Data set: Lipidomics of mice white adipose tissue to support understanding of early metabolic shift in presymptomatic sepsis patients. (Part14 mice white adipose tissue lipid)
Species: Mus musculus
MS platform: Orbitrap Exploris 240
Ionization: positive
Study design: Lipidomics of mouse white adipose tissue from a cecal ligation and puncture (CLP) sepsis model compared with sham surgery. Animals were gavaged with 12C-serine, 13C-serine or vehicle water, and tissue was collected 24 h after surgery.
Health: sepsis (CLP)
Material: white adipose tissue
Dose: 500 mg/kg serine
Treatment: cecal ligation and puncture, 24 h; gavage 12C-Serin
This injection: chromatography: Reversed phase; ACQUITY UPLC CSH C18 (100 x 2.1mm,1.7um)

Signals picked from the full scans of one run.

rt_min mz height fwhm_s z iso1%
15.65 758.222 2.2e5 9 - -
15.67 830.724 1.2e6 6 1 57
15.67 1259.396 4.9e5 3 1 79
15.67 203.086 4.1e5 9 - -
15.67 920.196 2.2e5 2 2 124
15.68 944.771 1.9e6 5 1 62
15.68 1202.333 1.1e6 3 1 111
15.68 965.700 5.1e5 5 1 68
15.68 986.819 3.0e5 4 - -
15.68 972.802 3.0e5 3 - -
15.68 1258.396 2.7e5 3 - -
15.69 949.726 6.1e5 4 - -
15.69 1000.833 4.5e5 4 1 68
15.69 835.678 4.1e5 6 1 54
15.69 851.654 2.7e5 5 1 38
15.70 1187.395 3.2e5 3 1 81
15.70 1186.395 2.5e5 3 - -
15.71 856.739 1.4e6 9 1 60
15.71 861.695 6.5e5 7 - -
15.71 877.668 4.1e5 7 1 62
15.74 952.274 2.8e6 3 2 186
15.74 766.692 6.7e5 5 1 54
15.74 740.676 4.7e5 11 1 44
15.74 862.699 3.9e5 7 - -
15.74 778.611 3.3e5 3 2 95
15.74 771.647 3.2e5 4 - -
15.74 822.753 3.1e5 4 - -
15.76 1305.440 1.4e6 4 1 94
15.76 1304.439 1.1e6 4 - -
15.76 1361.502 2.5e5 3 1 108
15.77 797.663 1.7e6 5 1 57
15.77 813.637 8.4e5 5 1 53
15.77 887.710 6.5e5 4 1 62
15.77 903.684 4.4e5 4 1 66
15.78 882.755 1.7e6 5 1 60
15.78 834.754 8.4e5 5 1 60
15.78 1138.812 4.4e5 3 2 110
15.79 848.767 2.1e6 5 1 51
15.80 941.699 1.4e6 4 1 57
15.80 951.743 3.3e5 3 - -
